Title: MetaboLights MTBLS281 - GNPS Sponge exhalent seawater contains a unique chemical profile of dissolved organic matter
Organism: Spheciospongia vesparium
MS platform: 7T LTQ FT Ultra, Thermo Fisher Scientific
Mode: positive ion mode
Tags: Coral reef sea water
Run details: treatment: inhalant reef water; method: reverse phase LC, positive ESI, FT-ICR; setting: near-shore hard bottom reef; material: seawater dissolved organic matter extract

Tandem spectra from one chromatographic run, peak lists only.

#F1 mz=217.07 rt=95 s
MAJOR, above 50% of base peak | 198.9880
MODERATE, 15-50% | 189.0299
MINOR, below 15% | 208.0614 205.1717 201.0925 199.8595 187.0147 181.1232 176.1417 174.9280 174.0224 173.1081 171.0155 157.9493 157.0456 155.0526 144.9583 142.9276 133.9052 131.8307 129.0517 126.9382 113.1162

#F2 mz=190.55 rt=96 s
MAJOR, above 50% of base peak | 172.9913 172.0484 170.0049
MODERATE, 15-50% | 163.0517 149.8785 148.9510 146.0197
MINOR, below 15% | 180.9498 174.8153 173.9860 168.1043 162.0977 161.1503 158.0543 154.1008 147.9473 147.1115 144.9465 143.8869 135.0441 131.8519 129.9989 128.0521 121.9096 115.8856 108.0530 84.8969 74.0642

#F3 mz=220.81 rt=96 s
MAJOR, above 50% of base peak | 203.0172 202.0433
MODERATE, 15-50% | 211.8836 210.9980 178.9424
MINOR, below 15% | 204.0007 199.9630 193.1612 192.0406 188.8070 188.0343 185.0292 184.0230 178.0236 177.0154 176.0642 175.0382 174.1173 170.1045 166.1424 165.0362 161.0216 159.9804 157.0210 136.9768 131.9330 124.0441 112.9144

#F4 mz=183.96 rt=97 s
MAJOR, above 50% of base peak | 165.9525 142.8916 141.9984
MODERATE, 15-50% | 174.8326 166.9896 138.0593 123.9224
MINOR, below 15% | 174.0515 165.0066 156.0758 155.1166 151.9951 141.0840 140.1490 137.0033 128.1079 125.0420 122.8475 121.9153 114.0555 110.1503 106.0536 104.9705 103.8648 101.9299 100.0703 94.9039 83.9076

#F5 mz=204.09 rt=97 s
MAJOR, above 50% of base peak | 186.0193
MODERATE, 15-50% | 167.9488 125.9361
MINOR, below 15% | 187.0470 176.0426 171.9846 162.9802 161.9924 159.0823 158.1121 144.0501 142.1607 138.0919

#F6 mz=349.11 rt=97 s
MAJOR, above 50% of base peak | 331.1059
MODERATE, 15-50% | 203.0256
MINOR, below 15% | 340.0943 332.0203 330.1670 328.1095 325.8742 322.2264 318.9939 318.2119 317.0795 306.2439 304.6864 302.7597 289.0367 287.1728 275.2201 271.2677 262.0041 261.1744 259.2401 245.1987 233.1761 231.1160 215.0533 198.7655 187.0720 172.9377

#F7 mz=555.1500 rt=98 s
MAJOR, above 50% of base peak | 537.0892
MODERATE, 15-50% | 536.1400
MINOR, below 15% | 546.5502 538.2783 533.7089 519.1724 516.5107 511.3000 509.2684 505.6799 495.0370 481.3909 458.8324 456.9042 422.9456 421.1755 405.0983 395.1501 381.7141 379.1547 375.0783 364.9285 364.2733 337.1320 323.3462 305.0233 258.3228 230.0780

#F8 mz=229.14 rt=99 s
MAJOR, above 50% of base peak | 211.0643
MODERATE, 15-50% | 146.9328 128.9016
MINOR, below 15% | 212.0724 205.9564 201.0590 196.9568 192.9904 187.0018 185.1682 183.0572 170.1397 169.0025 150.9545 141.0916 124.0742 110.9989 100.9060 83.0107

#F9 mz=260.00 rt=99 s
MAJOR, above 50% of base peak | 242.1021 241.1108 218.8393 200.0538
MODERATE, 15-50% | 242.9918 214.0680 201.1748
MINOR, below 15% | 251.1169 245.0556 244.2722 232.1775 231.1128 225.0762 224.0596 222.9856 217.9533 217.2442 216.2313 215.2171 213.0657 195.0862 188.0838 174.0748 171.0515 169.9473 167.9773 164.9678 156.0517

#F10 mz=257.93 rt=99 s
MAJOR, above 50% of base peak | 240.8812 240.1440 239.0726
MODERATE, 15-50% | 249.1853 215.2285 213.0345 197.1002
MINOR, below 15% | 241.9131 230.2326 229.0840 228.0632 226.1885 225.0707 221.1407 216.0740 214.0984 212.1202 211.0419 199.1141 197.9609 196.0654 187.0947 186.1793 176.0498 169.9943 160.0794 157.1510 154.1510

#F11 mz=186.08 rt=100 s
MAJOR, above 50% of base peak | 167.9384
MODERATE, 15-50% | 144.0416 125.9435
MINOR, below 15% | 169.1045 158.0882 156.1597 154.0630 150.0051 144.8932 142.0058 140.0123 137.9541 128.0916 127.0173 123.9458 98.0330 87.9635

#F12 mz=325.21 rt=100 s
MAJOR, above 50% of base peak | 269.1506
MODERATE, 15-50% | 307.1259 268.0706
MINOR, below 15% | 325.2072 309.1629 308.2753 288.8192 271.1972 266.1106 213.1559 162.9765

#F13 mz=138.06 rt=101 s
MAJOR, above 50% of base peak | 120.8554 119.9864 95.8556
MODERATE, 15-50% | 111.0710 109.9212 96.9417
MINOR, below 15% | 97.9177 94.9573 94.0072 81.9098

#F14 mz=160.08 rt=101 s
MAJOR, above 50% of base peak | 142.0207
MODERATE, 15-50% | 128.0314 114.1260
MINOR, below 15% | 151.0703 143.0503 131.9898 127.1576 124.9964 118.9002 117.9084 117.0615 115.9623 109.9484 102.0203 100.8731 97.9654 96.9262 87.9571 86.8959 86.0401 84.9642 73.0864 55.9704

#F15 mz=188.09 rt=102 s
MAJOR, above 50% of base peak | 169.9997
MODERATE, 15-50% | 127.9938 125.9733
MINOR, below 15% | 178.9902 171.0190 160.0783 156.0394 152.1001 147.0003 145.9510 145.1529 144.0381 141.9794 140.0632 130.0292 128.9617 112.1525 110.9719 109.9860 98.9313 97.9839 88.0443 84.9210 60.0513

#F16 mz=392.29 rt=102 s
MAJOR, above 50% of base peak | 374.2085 149.0633
MODERATE, 15-50% | 383.2484 375.0671 356.2184 280.0568 149.9359
MINOR, below 15% | 382.7141 368.8124 365.3016 361.1825 357.1053 348.8350 348.1094 342.7296 333.0255 331.1704 330.0818 318.3600 315.3160 307.1187 306.0804 288.1633 261.8683 240.0368 173.1111 167.0076 133.9620

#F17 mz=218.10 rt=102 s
MAJOR, above 50% of base peak | 200.0142 185.9938 167.9114
MODERATE, 15-50% | 138.1427 125.9244
MINOR, below 15% | 201.0128 198.8754 190.0956 182.0844 176.8918 176.0550 173.9898 172.9901 171.8839 170.1199 161.0879 157.8459 155.8881 154.8229 154.1121 150.1977 147.1807 133.1761 131.0367 128.0727 119.1586 102.0537 83.9559

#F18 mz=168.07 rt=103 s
MAJOR, above 50% of base peak | 149.9686 125.8932
MODERATE, 15-50% | 126.8412
MINOR, below 15% | 150.9599 139.9992 138.0457 136.0862 125.1559 123.9886 122.0567 112.0177 109.9415 97.9679

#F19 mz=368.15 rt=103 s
MAJOR, above 50% of base peak | 350.0734
MODERATE, 15-50% | 332.0205 203.9743
MINOR, below 15% | 358.7778 351.2404 348.9899 338.0475 324.0399 323.2855 321.9754 314.2558 308.1574 296.8148 289.1205 186.0585

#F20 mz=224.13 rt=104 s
MAJOR, above 50% of base peak | 206.0122 164.9912
MODERATE, 15-50% | 182.9767 177.9861 120.9934
MINOR, below 15% | 215.0985 208.1368 207.1827 205.0966 195.9579 195.0537 191.1791 188.0829 182.1397 181.1492 180.0654 168.2053 164.0924 162.1372 160.1656 158.1829 149.9362 143.8849 138.0350 97.0939 92.9681 90.9308 78.9642

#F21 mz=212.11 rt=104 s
MAJOR, above 50% of base peak | 194.0486
MODERATE, 15-50% | 194.7987 176.8967
MINOR, below 15% | 197.0126 184.9844 184.0428 182.8565 182.0898 180.1101 176.0755 170.1396 169.0296 168.0097 153.8945 152.8620 152.0184 150.1347 130.0849 126.0113 124.0844 112.0143 97.8571 94.8948

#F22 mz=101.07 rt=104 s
MAJOR, above 50% of base peak | 82.9194
MINOR, below 15% | 73.9824 73.0567 57.9949 54.9252

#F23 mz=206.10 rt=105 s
MAJOR, above 50% of base peak | 187.9928
MODERATE, 15-50% | 178.1314
MINOR, below 15% | 189.2030 186.0453 179.0510 176.9936 176.1243 169.9564 165.0950 163.9849 162.0995 161.0002 160.1550 150.0485 148.0513 147.0835 144.0567 142.1743 126.0188 117.9649 112.9602

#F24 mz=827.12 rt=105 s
MAJOR, above 50% of base peak | 809.4183 808.5651 786.7771
MODERATE, 15-50% | 800.3214 799.3488 797.5865 791.2765 783.1488 773.0989 766.4653 764.6842 751.7343 745.4727 739.4747 736.2239 695.8026 694.7318 682.5464 671.7579 660.0941 650.6074 636.0668 622.5804 614.5950 497.2672 487.2708 466.4691 369.0147

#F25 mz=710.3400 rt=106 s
MAJOR, above 50% of base peak | 692.1215
MODERATE, 15-50% | 692.9163 677.8389 666.2921 652.3568 648.1011 637.3419 631.1367
MINOR, below 15% | 700.4205 694.2039 693.6241 682.2119 680.2188 674.1437 670.2148 661.0610 634.4866 629.8772 627.8156 621.3683 615.3012 582.1588 534.3508 530.1471 487.3020 463.1433 404.2500 309.2659

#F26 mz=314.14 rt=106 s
MAJOR, above 50% of base peak | 296.0369
MODERATE, 15-50% | 297.0132 278.9530 278.0665 270.2330
MINOR, below 15% | 305.2656 291.8824 286.2381 282.1617 269.0949 268.1772 256.1931 255.0811 254.1342 252.8611 251.9925 250.0359 246.0811 242.9360 239.2934 238.1378 225.1183 224.2172 196.0335 194.2316 186.9765 157.9905 151.9975

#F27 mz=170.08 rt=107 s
MAJOR, above 50% of base peak | 151.9451 128.0019 123.9435
MODERATE, 15-50% | 153.0018 141.9530 110.8620 109.9932
MINOR, below 15% | 160.9018 154.8337 140.1256 137.9804 135.0527 134.0895 126.0034 124.9159 123.0801 114.0533 112.0510 98.9368 97.9524 87.9362 83.9122 82.0103

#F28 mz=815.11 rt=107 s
MAJOR, above 50% of base peak | 797.2507 796.1744
MODERATE, 15-50% | 803.0325 799.5981 798.0146 794.4410 771.0672 726.8652 725.2715 718.3116 709.1956 701.2360 625.4144 593.3348 575.9816 415.3472 364.4053
MINOR, below 15% | 752.0911 717.5521 708.0941 655.4247 627.1822 594.2372 577.2366 571.3394 511.9253 511.2437 448.0956

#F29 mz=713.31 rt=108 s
MAJOR, above 50% of base peak | 696.1896 695.0347 682.2880
MODERATE, 15-50% | 704.3777 695.6221 675.1703 673.8379 653.3369 651.2582 637.0668 610.6440 602.7751 565.0316 544.2350 234.2183
MINOR, below 15% | 671.1903 669.4480 667.3655 597.0177 589.2011 581.6047 539.1978 507.8982 457.0565 453.2472 426.2181 390.8994 380.0928

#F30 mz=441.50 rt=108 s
MAJOR, above 50% of base peak | 424.1429 423.1811
MODERATE, 15-50% | 432.3967 409.4844 406.2452 405.2839 397.0993 396.2280
MINOR, below 15% | 433.1819 431.6602 425.1489 420.7455 410.3006 407.1923 400.3250 388.7428 388.0648 387.2201 379.2406 377.1857 352.1811 351.2031 338.0945 327.2485 321.2191 282.0424 279.2577 224.0703
